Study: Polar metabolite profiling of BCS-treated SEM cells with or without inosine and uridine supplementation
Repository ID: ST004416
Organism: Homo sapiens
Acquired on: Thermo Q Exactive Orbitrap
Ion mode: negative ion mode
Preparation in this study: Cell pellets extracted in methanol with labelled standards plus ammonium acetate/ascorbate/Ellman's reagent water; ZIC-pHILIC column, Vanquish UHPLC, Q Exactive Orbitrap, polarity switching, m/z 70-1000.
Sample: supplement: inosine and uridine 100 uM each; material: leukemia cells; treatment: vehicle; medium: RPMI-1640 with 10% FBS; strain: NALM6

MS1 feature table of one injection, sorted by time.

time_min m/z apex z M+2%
0.10 129.021 6.7e5 - -
0.12 279.939 2.9e4 - -
0.14 125.901 4.7e4 - -
0.14 197.996 3.5e4 - -
0.14 289.029 3.1e4 - -
0.14 197.098 2.7e4 - -
0.16 129.021 6.7e5 - -
0.18 89.024 5.9e5 - -
0.18 346.872 3.1e4 - -
0.18 364.358 2.9e4 - -
0.22 269.101 3.7e4 - -
0.22 149.098 2.9e4 - -
0.22 333.019 2.7e4 - -
0.24 163.114 4.9e5 1 -
0.24 143.917 3.8e4 - -
0.24 295.207 2.7e4 - -
0.28 249.977 3.5e4 - -
0.28 170.029 3.1e4 - -
0.28 276.932 2.8e4 - -
0.30 89.024 5.5e5 - -
0.30 106.042 2.2e5 - -
0.30 125.902 4.6e4 - -
0.30 107.037 4.4e4 - -
0.30 111.058 2.8e4 - -
0.34 227.166 3.0e4 - -
0.38 120.058 3.2e4 - -
0.38 167.059 2.7e4 - -
0.38 135.058 2.6e4 - -
0.42 104.036 2.8e4 - -
0.46 129.021 5.8e5 - -
0.48 141.022 3.2e4 - -
0.50 112.989 1.4e5 - -
0.52 138.021 6.4e5 - -
0.52 529.462 8.2e4 - -
0.54 134.037 3.6e4 - -
0.54 120.058 3.5e4 - -
0.54 139.011 3.1e4 - -
0.54 148.053 2.7e4 - -
0.58 141.022 4.3e4 - -
0.58 124.005 3.7e4 - -
0.58 196.026 2.6e4 - -
0.64 128.037 8.5e5 - -
0.66 138.021 6.5e5 - -
0.66 167.059 2.9e4 - -
0.66 97.041 2.7e4 - -
0.76 132.058 7.6e4 - -
0.76 141.022 4.8e4 - -
0.76 120.058 4.8e4 - -
0.78 155.011 2.7e4 - -
0.84 112.989 1.4e5 - -
0.88 153.008 3.0e4 - -
0.88 141.093 2.6e4 - -
0.90 123.021 2.9e4 - -
0.92 241.145 3.1e4 - -
0.92 194.941 2.6e4 - -
0.94 128.037 8.0e5 - -
0.94 106.042 2.9e5 - -
0.94 163.063 5.1e4 - -
0.94 122.037 3.5e4 - -
0.94 110.037 2.9e4 - -
0.96 200.003 3.5e4 - -
0.96 149.037 2.6e4 - -
0.96 152.048 2.6e4 - -
0.98 139.011 3.7e4 - -
1.00 112.989 1.4e5 - -
1.02 129.021 5.6e5 - -
1.02 530.465 3.2e4 - -
1.04 128.037 7.7e5 - -
1.04 380.906 2.8e4 - -
1.04 794.558 2.6e4 - -
1.04 313.238 2.6e4 - -
1.06 138.021 6.7e5 - -
1.06 293.139 2.9e4 - -
1.06 94.977 2.9e4 - -
1.08 106.042 2.8e5 - -
1.08 136.053 4.3e4 - -
1.08 111.058 3.3e4 - -
1.08 169.088 2.9e4 - -
1.08 151.995 2.8e4 - -
1.08 206.047 2.6e4 - -
1.12 126.906 3.8e4 - -
1.12 214.072 3.1e4 - -
1.16 171.001 2.8e4 - -
1.18 89.024 5.1e5 - -
1.20 190.037 2.8e4 - -
1.22 365.975 2.8e4 - -
1.24 124.005 3.7e4 - -
1.24 118.024 2.7e4 - -
1.26 145.088 2.6e4 - -
1.28 297.917 2.9e4 - -
1.28 289.029 2.6e4 - -
1.30 128.037 7.7e5 - -
1.32 302.928 2.5e4 - -
1.34 112.989 1.4e5 - -
1.34 141.022 4.6e4 - -
1.34 295.137 3.0e4 - -
1.34 288.975 2.8e4 - -
1.38 257.240 2.9e4 - -
1.38 201.078 2.7e4 - -
1.42 106.042 2.4e5 - -
1.42 328.184 2.8e4 - -
1.44 173.083 3.3e4 - -
1.44 216.993 2.6e4 - -
1.46 394.944 3.2e4 - -
1.48 128.037 8.0e5 - -
1.48 108.023 3.0e4 - -
1.48 243.160 2.9e4 - -
1.48 850.614 2.8e4 - -
1.50 299.259 2.7e4 - -
1.50 694.960 2.6e4 - -
1.52 394.938 4.5e4 - -
1.54 159.104 3.6e4 - -
1.54 164.985 3.2e4 - -
1.54 201.114 3.0e4 - -
1.54 147.021 2.9e4 - -
1.56 173.047 3.0e4 - -
1.56 365.975 2.8e4 - -
1.56 288.975 2.8e4 - -
1.58 161.047 2.9e4 - -
1.58 196.026 2.8e4 - -
1.58 270.207 2.7e4 - -
1.60 106.042 4.7e5 - -
1.60 91.030 8.6e4 - -
1.60 107.037 7.7e4 - -
1.60 130.042 6.3e4 - -
1.60 136.053 6.3e4 - -
1.60 134.037 6.1e4 - -
1.60 150.068 3.9e4 - -
1.60 92.026 3.8e4 - -
1.60 95.025 3.7e4 - -
1.60 118.043 3.7e4 - -
1.60 82.041 3.6e4 - -
1.60 97.041 3.2e4 - -
1.60 111.058 2.8e4 - -
1.62 112.989 1.5e5 - -
1.62 110.037 3.7e4 - -
1.62 155.011 3.3e4 - -
1.62 122.037 3.0e4 - -
1.62 170.981 2.8e4 - -
1.62 94.984 2.7e4 - -
1.62 309.153 2.6e4 - -
1.64 129.021 6.1e5 - -
1.64 227.166 3.4e4 - -
1.64 112.000 2.9e4 - -
1.66 217.043 4.9e4 - -
1.66 135.046 3.0e4 - -
1.66 200.175 2.6e4 - -
1.68 790.941 5.8e4 1 -
1.68 240.993 3.7e4 - -
1.68 163.016 3.2e4 - -
1.68 229.959 3.0e4 - -
1.68 249.150 2.9e4 - -
1.70 139.977 2.7e4 - -
1.72 197.978 2.7e4 - -
1.74 624.943 9.3e4 2 -
1.74 438.966 3.9e4 - -
1.76 410.996 1.8e5 - -
1.76 416.291 9.8e4 - -
1.76 141.022 4.6e4 - -
1.76 169.015 3.4e4 - -
1.78 707.144 9.2e4 - -
1.80 638.958 1.3e5 2 -
1.80 814.560 8.9e4 - -
1.82 615.026 1.6e5 - -
1.82 112.989 1.4e5 - -
1.82 913.582 1.2e5 - -
1.82 791.491 1.1e5 - -
1.84 484.305 1.1e6 1 -
1.84 773.538 7.5e5 - -
1.84 534.302 4.0e5 - -
1.84 837.552 3.8e5 - -
1.84 745.505 3.3e5 - -
1.84 865.508 3.0e5 - -
1.84 456.274 2.8e5 - -
1.84 793.507 1.9e5 - -
1.84 743.545 1.7e5 - -
1.84 744.556 1.6e5 - -
1.84 806.594 1.4e5 - -
1.84 221.082 1.4e5 - -
1.84 393.769 1.0e5 - -
1.84 839.567 9.5e4 - -
1.84 313.175 7.7e4 - -
1.86 747.520 1.3e6 1 -
1.86 834.531 1.1e6 - -
1.86 819.522 7.7e5 1 -
1.86 842.561 3.5e5 - -
1.86 738.510 3.2e5 - -
1.86 750.549 2.8e5 1 -
1.86 426.968 1.5e5 - -
1.86 87.619 9.4e4 - -
1.88 775.552 5.2e5 1 -
1.88 434.308 3.3e5 - -
1.88 108.004 2.9e5 - -
1.90 883.539 1.2e6 - -
1.90 786.533 1.2e6 - -
1.90 312.291 5.7e5 - -
1.90 269.131 5.5e5 - -
1.90 421.227 4.4e5 - -
1.90 859.538 3.3e5 - -
1.91 836.548 1.1e6 - -
